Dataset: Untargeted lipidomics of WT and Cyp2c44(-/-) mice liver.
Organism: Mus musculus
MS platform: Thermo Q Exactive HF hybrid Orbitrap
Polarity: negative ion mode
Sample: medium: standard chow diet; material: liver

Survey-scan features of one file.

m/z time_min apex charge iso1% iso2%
717.522 7.75 2.9e5 - - -
623.561 7.75 2.7e5 1 46 -
697.417 7.75 2.7e5 - - -
709.454 7.75 2.7e5 - - -
473.283 7.75 2.3e5 - - -
335.296 7.75 1.9e5 - - -
227.129 7.75 1.3e5 - - -
201.113 7.75 1.3e5 - - -
586.451 7.77 9.9e5 1 37 -
871.541 7.77 7.9e5 - - -
474.363 7.77 7.6e5 - - -
896.597 7.77 2.4e5 - - -
672.450 7.77 1.6e5 - - -
817.545 7.77 1.5e5 - - -
927.539 7.77 1.3e5 - - -
886.584 7.79 6.7e5 1 48 -
840.517 7.79 6.7e5 - - -
776.499 7.79 6.6e5 1 45 -
648.488 7.79 5.5e5 - - -
679.588 7.79 4.3e5 - - -
582.393 7.79 3.3e5 - - -
940.534 7.79 2.2e5 - - -
623.409 7.79 2.2e5 - - -
329.249 7.79 1.1e5 - - -
870.587 7.80 1.1e6 1 56 -
858.553 7.80 9.4e5 1 52 -
774.530 7.80 6.1e5 1 50 -
575.505 7.80 5.0e5 1 34 -
746.499 7.80 4.2e5 - - -
587.432 7.80 3.8e5 - - -
730.503 7.80 2.1e5 1 49 -
409.312 7.80 2.1e5 - - -
931.534 7.80 2.1e5 - - -
225.113 7.80 1.1e5 - - -
397.369 7.82 1.2e6 1 27 -
938.593 7.82 1.0e6 1 65 -
493.463 7.82 7.1e5 1 41 -
648.448 7.82 4.2e5 - - -
829.488 7.82 3.8e5 - - -
810.532 7.82 2.6e5 - - -
637.467 7.82 2.6e5 - - -
495.479 7.82 1.7e5 - - -
557.458 7.82 1.6e5 - - -
563.504 7.84 1.1e6 1 37 -
311.224 7.84 8.1e5 1 21 -
850.523 7.84 8.0e5 1 61 20
523.474 7.84 8.0e5 1 38 -
638.440 7.84 7.3e5 1 36 -
814.503 7.84 5.7e5 - - -
607.531 7.84 5.6e5 1 48 -
630.477 7.84 4.6e5 1 34 -
636.460 7.84 3.7e5 - - -
879.504 7.84 3.6e5 - - -
826.522 7.84 3.4e5 - - -
493.372 7.84 2.4e5 - - -
740.465 7.84 1.6e5 - - -
612.468 7.84 1.4e5 - - -
880.572 7.84 1.3e5 - - -
758.477 7.86 1.4e6 1 44 -
864.541 7.86 1.1e6 1 48 -
840.542 7.86 7.6e5 1 49 -
577.449 7.86 6.8e5 - - -
581.515 7.86 6.0e5 1 43 -
633.407 7.86 5.9e5 - - -
411.385 7.86 5.0e5 1 30 -
655.436 7.86 4.5e5 - - -
758.534 7.86 4.1e5 1 42 -
887.506 7.86 3.3e5 - - -
204.881 7.86 3.1e5 - - -
725.500 7.86 2.8e5 - - -
852.481 7.86 2.4e5 1 77 -
571.043 7.86 1.6e5 - - -
577.890 7.86 1.5e5 - - -
809.550 7.86 1.3e5 - - -
804.483 7.88 7.3e5 1 70 -
607.392 7.88 7.1e5 1 41 -
610.446 7.88 6.8e5 - - -
860.546 7.88 6.1e5 1 54 -
634.410 7.88 4.6e5 - - -
629.421 7.88 3.8e5 - - -
872.597 7.88 3.0e5 - - -
743.510 7.88 1.5e5 - - -
782.535 7.90 1.4e6 1 47 -
917.539 7.90 1.3e6 1 45 -
845.534 7.90 1.3e6 - - -
772.515 7.90 7.3e5 - - -
766.504 7.90 2.3e5 - - -
757.524 7.90 1.8e5 - - -
589.521 7.90 1.8e5 - - -
223.134 7.90 1.4e5 - - -
304.237 7.90 1.4e5 - - -
200.119 7.90 1.3e5 - - -
790.503 7.91 8.4e5 1 45 -
520.378 7.91 4.9e5 - - -
600.467 7.91 3.9e5 1 36 -
574.504 7.91 2.8e5 - - -
574.494 7.91 2.4e5 - - -
727.516 7.91 2.2e5 1 50 -
1588.039 7.91 2.0e5 1 95 -
221.118 7.91 1.1e5 - - -
578.453 7.91 1.1e5 - - -
776.488 7.93 9.6e5 - - -
754.504 7.93 7.8e5 1 47 -
595.531 7.93 6.7e5 1 38 -
966.548 7.93 4.6e5 - - -
505.463 7.93 4.4e5 1 39 -
914.593 7.93 3.1e5 - - -
649.578 7.93 2.3e5 1 50 -
888.533 7.93 2.3e5 - - -
764.522 7.93 2.2e5 - - -
579.536 7.95 1.4e6 1 45 -
607.421 7.95 8.1e5 1 34 -
509.492 7.95 5.7e5 1 32 -
695.510 7.95 5.5e5 1 44 14
908.582 7.95 4.3e5 - - -
669.495 7.95 3.9e5 1 48 -
619.422 7.95 3.7e5 1 33 -
792.519 7.95 3.7e5 - - -
802.504 7.95 3.5e5 - - -
732.462 7.95 2.0e5 - - -
890.517 7.95 1.8e5 - - -
790.540 7.95 1.1e5 - - -
662.464 7.97 4.3e5 - - -
814.520 7.97 3.4e5 - - -
609.546 7.97 3.1e5 - - -
381.338 7.97 3.1e5 - - -
206.137 7.97 2.5e5 - - -
916.532 7.99 7.7e5 - - -
745.502 7.99 7.4e5 - - -
522.393 7.99 6.1e5 - - -
838.518 7.99 5.7e5 1 67 -
212.137 7.99 5.2e5 - - -
355.322 7.99 4.5e5 - - -
820.571 7.99 4.3e5 1 46 -
892.529 7.99 3.8e5 1 54 -
852.560 7.99 3.8e5 - - -
767.487 7.99 3.5e5 1 60 -
212.144 7.99 3.0e5 - - -
714.509 7.99 2.7e5 - - -
212.388 7.99 2.7e5 - - -
764.487 7.99 2.2e5 1 43 -
212.394 7.99 1.5e5 - - -
869.520 8.01 8.9e5 1 57 -
647.452 8.01 8.5e5 1 44 -
740.524 8.01 1.5e5 - - -
942.549 8.03 1.0e6 1 55 -
864.535 8.03 8.5e5 1 45 -
575.432 8.03 5.6e5 - - -
1599.064 8.03 3.3e5 - - -
218.641 8.05 7.8e5 - - -
870.587 8.05 7.7e5 1 45 -
218.648 8.05 4.7e5 - - -
591.536 8.05 4.6e5 1 40 -
218.892 8.05 4.0e5 - - -
679.515 8.05 3.5e5 - - -
218.899 8.05 2.4e5 - - -
581.551 8.05 2.1e5 1 41 -
647.598 8.05 2.0e5 - - -
649.612 8.05 1.9e5 1 42 -
951.234 8.07 1.1e6 - - -
952.235 8.07 1.0e6 - - -
653.500 8.07 1.6e5 - - -
293.213 8.07 1.3e5 - - -
723.613 8.07 1.1e5 - - -
1540.040 8.08 1.2e6 1 99 -
635.562 8.08 1.0e6 1 50 -
812.548 8.08 7.9e5 1 54 -
1564.038 8.08 6.0e5 1 117 -
828.480 8.08 5.0e5 - - -
697.454 8.08 4.7e5 1 34 -
630.477 8.08 4.1e5 - - -
665.607 8.08 1.8e5 - - -
707.619 8.08 1.5e5 - - -
559.472 8.08 1.4e5 - - -
551.505 8.10 1.2e6 1 40 -
1586.045 8.10 1.0e6 1 102 44
523.510 8.10 9.1e5 1 37 -
797.536 8.10 7.8e5 - - -
845.518 8.10 6.3e5 - - -
605.551 8.10 6.3e5 1 47 -
621.437 8.10 4.7e5 1 33 -
855.501 8.10 4.3e5 - - -
591.466 8.10 2.7e5 - - -
727.466 8.10 2.0e5 - - -
890.555 8.10 1.6e5 - - -
705.639 8.10 1.5e5 - - -
675.594 8.10 1.4e5 - - -
694.606 8.10 1.3e5 - - -
594.518 8.10 1.3e5 - - -
705.604 8.10 1.1e5 - - -
777.661 8.10 1.1e5 - - -
648.601 8.10 1.1e5 - - -
1595.013 8.12 7.5e5 1 50 -
830.534 8.12 6.0e5 1 43 -
201.626 8.12 5.8e5 - - -
1548.009 8.12 3.9e5 - - -
721.634 8.12 3.9e5 1 44 -
201.632 8.12 3.7e5 - - -
343.228 8.12 3.5e5 - - -
808.544 8.12 3.4e5 - - -
201.876 8.12 2.9e5 - - -
201.882 8.12 1.8e5 - - -
807.672 8.12 1.4e5 - - -
519.478 8.12 1.3e5 - - -
871.529 8.12 1.2e5 - - -
703.625 8.12 1.2e5 - - -
733.636 8.12 1.1e5 1 58 -
679.622 8.12 1.1e5 - - -
1592.070 8.14 1.5e6 1 104 -
607.567 8.14 1.1e6 1 42 -
782.536 8.14 8.9e5 1 49 -
1574.023 8.14 6.2e5 - - -
212.641 8.14 4.9e5 - - -
840.531 8.14 4.0e5 - - -
212.648 8.14 3.3e5 - - -
919.552 8.14 2.9e5 - - -
834.565 8.14 2.3e5 1 71 -
593.551 8.14 1.6e5 - - -
425.400 8.16 5.2e5 1 38 -
617.551 8.16 3.2e5 - - -
926.591 8.16 2.3e5 1 73 -
1563.050 8.16 1.8e5 - - -
337.312 8.16 1.7e5 - - -
1580.092 8.18 1.4e6 1 104 66
823.552 8.18 8.7e5 - - -
1556.092 8.18 6.7e5 - - -
1558.094 8.18 3.0e5 1 40 -
200.137 8.18 2.9e5 - - -
1554.073 8.18 2.3e5 - - -
200.143 8.18 1.9e5 - - -
311.296 8.18 1.4e5 - - -
614.481 8.18 1.3e5 - - -
200.388 8.18 1.3e5 - - -
766.504 8.20 1.1e6 1 54 -
214.380 8.20 8.6e5 2 16 -
214.387 8.20 6.3e5 2 17 -
206.137 8.20 4.5e5 - - -
214.631 8.20 4.2e5 - - -
814.523 8.20 3.8e5 1 61 -
220.884 8.20 3.8e5 - - -
206.143 8.20 3.6e5 - - -
1492.038 8.20 3.4e5 1 70 -
214.638 8.20 3.1e5 - - -
892.532 8.20 3.1e5 - - -
220.891 8.20 2.7e5 - - -
206.388 8.20 2.4e5 - - -
221.135 8.20 2.1e5 - - -
206.394 8.20 1.7e5 - - -
925.506 8.20 1.5e5 - - -
221.142 8.20 1.5e5 - - -
888.575 8.20 1.2e5 - - -
1518.052 8.21 9.5e5 1 64 -
794.534 8.21 8.3e5 - - -
295.228 8.21 8.2e5 1 23 -
1542.053 8.21 7.2e5 1 89 -
1516.038 8.21 5.9e5 1 94 -
602.483 8.21 5.3e5 1 30 -
535.510 8.21 3.8e5 1 36 -
695.467 8.21 3.6e5 - - -
780.522 8.21 3.1e5 - - -
870.586 8.21 2.7e5 - - -
693.603 8.21 2.6e5 - - -
300.962 8.21 2.6e5 - - -
565.519 8.21 2.2e5 1 58 -
369.338 8.21 1.6e5 - - -
909.550 8.23 8.7e5 1 53 15
206.641 8.23 5.8e5 - - -
623.561 8.23 3.9e5 1 44 -
206.647 8.23 3.9e5 - - -
686.477 8.23 3.1e5 - - -
206.892 8.23 2.9e5 - - -
677.607 8.23 2.7e5 - - -
206.898 8.23 1.9e5 - - -
633.581 8.23 1.7e5 - - -
766.540 8.23 1.6e5 - - -
751.645 8.23 1.3e5 - - -
735.651 8.23 1.2e5 - - -
619.567 8.25 1.5e6 1 42 -
822.531 8.25 1.4e6 - - -
796.515 8.25 1.3e6 1 52 -
621.582 8.25 7.4e5 1 36 -
866.593 8.25 7.0e5 - - -
439.416 8.25 5.3e5 1 22 -
718.482 8.25 5.3e5 - - -
895.536 8.25 4.9e5 - - -
663.594 8.25 3.5e5 1 54 -
1594.097 8.25 3.0e5 - - -
637.577 8.25 2.9e5 1 43 -
1591.078 8.25 1.4e5 - - -
773.534 8.27 7.3e5 - - -
1589.064 8.27 2.4e5 - - -
219.145 8.27 2.0e5 - - -
944.605 8.27 1.4e5 - - -
1555.061 8.27 1.2e5 - - -
219.151 8.27 1.2e5 - - -
212.648 8.29 6.4e5 - - -
840.533 8.29 6.1e5 1 48 -
850.686 8.29 3.9e5 - - -
212.898 8.29 3.2e5 - - -
212.641 8.33 1.1e6 2 38 -
1542.054 8.33 9.2e5 1 91 -
1568.070 8.33 7.4e5 1 101 -
918.548 8.33 6.5e5 - - -
212.892 8.33 5.3e5 2 39 -
1594.099 8.33 3.4e5 - - -
821.518 8.33 3.0e5 - - -
1551.063 8.33 1.7e5 1 86 54
602.482 8.35 1.4e6 1 37 -
838.562 8.35 1.0e6 - - -
758.499 8.35 8.2e5 - - -
770.514 8.35 7.8e5 - - -
579.536 8.35 7.2e5 1 38 -
549.526 8.35 6.6e5 1 39 -
824.547 8.35 4.3e5 - - -
719.465 8.35 4.1e5 1 34 -
677.608 8.35 4.0e5 1 45 -
1596.109 8.35 3.6e5 1 56 52
797.533 8.35 2.3e5 - - -
607.567 8.35 2.2e5 - - -
439.416 8.35 2.0e5 - - -
785.518 8.35 2.0e5 - - -
619.567 8.35 1.8e5 - - -
765.573 8.35 1.7e5 1 28 -
1578.083 8.35 1.2e5 1 59 -
453.432 8.35 1.1e5 - - -
894.548 8.37 1.1e6 1 57 -
750.507 8.37 1.1e6 1 45 -
840.575 8.37 5.2e5 1 48 -
920.562 8.37 4.5e5 1 49 -
810.567 8.37 4.5e5 - - -
852.476 8.37 3.7e5 - - -
852.668 8.37 3.1e5 - - -
213.151 8.37 2.7e5 - - -
846.421 8.37 2.6e5 - - -
852.650 8.37 2.5e5 - - -
724.493 8.37 2.5e5 1 48 -
897.549 8.37 2.4e5 1 46 -
744.498 8.37 1.5e5 - - -
213.402 8.37 1.3e5 - - -
828.477 8.38 1.4e5 - - -
206.641 8.40 8.5e5 - - -
206.647 8.40 5.4e5 - - -
816.532 8.40 5.0e5 - - -
206.892 8.40 4.2e5 - - -
206.898 8.40 2.7e5 - - -
740.547 8.42 1.0e6 1 38 -
750.534 8.42 6.6e5 - - -
818.535 8.42 6.1e5 1 53 -
723.497 8.42 2.2e5 - - -
890.591 8.42 1.7e5 - - -
1584.122 8.45 1.3e6 1 96 83
1552.038 8.45 1.1e6 1 98 62
1494.056 8.45 5.8e5 1 104 -
1534.107 8.45 3.1e5 - - -
763.430 8.45 2.1e5 - - -
763.575 8.45 2.1e5 - - -
1582.087 8.45 2.0e5 - - -
869.558 8.45 1.6e5 - - -
1578.058 8.45 1.3e5 1 143 -
200.641 8.47 6.7e5 2 13 -
848.544 8.47 4.3e5 - - -
792.532 8.47 3.6e5 - - -
870.549 8.47 2.4e5 - - -
763.447 8.47 1.7e5 - - -
862.597 8.47 1.0e5 - - -
200.647 8.49 4.2e5 2 14 -
796.942 8.49 3.6e5 - - -
808.240 8.49 3.5e5 - - -
200.892 8.49 3.2e5 - - -
1593.095 8.49 2.8e5 1 53 -
796.550 8.49 2.2e5 - - -
767.770 8.49 2.1e5 - - -
200.898 8.49 2.0e5 - - -
1465.076 8.49 1.9e5 1 93 108
1507.135 8.49 1.6e5 - - -
580.494 8.50 7.6e5 1 47 -
794.534 8.50 4.3e5 1 45 -
300.959 8.50 1.1e5 - - -
1528.037 8.54 1.2e6 1 80 76
221.388 8.54 8.4e5 - - -
221.395 8.54 5.3e5 - - -
720.499 8.54 5.2e5 1 66 -
814.541 8.54 4.8e5 1 57 -
221.639 8.54 4.3e5 - - -
836.581 8.54 3.8e5 1 48 -
1555.056 8.54 2.6e5 - - -
221.646 8.54 2.6e5 - - -
726.508 8.54 1.3e5 - - -
1523.087 8.56 1.2e6 - - -
1478.024 8.56 7.9e5 1 82 -
1496.070 8.56 6.6e5 1 82 35
1503.029 8.56 6.1e5 - - -
207.145 8.56 1.7e5 - - -
207.151 8.56 1.1e5 - - -
1572.102 8.58 1.4e6 1 102 78
904.607 8.58 1.1e6 1 54 -
1598.117 8.58 9.3e5 1 98 -
1512.041 8.58 2.2e5 1 106 44
1596.110 8.58 1.8e5 1 81 -
1510.087 8.58 1.1e5 - - -
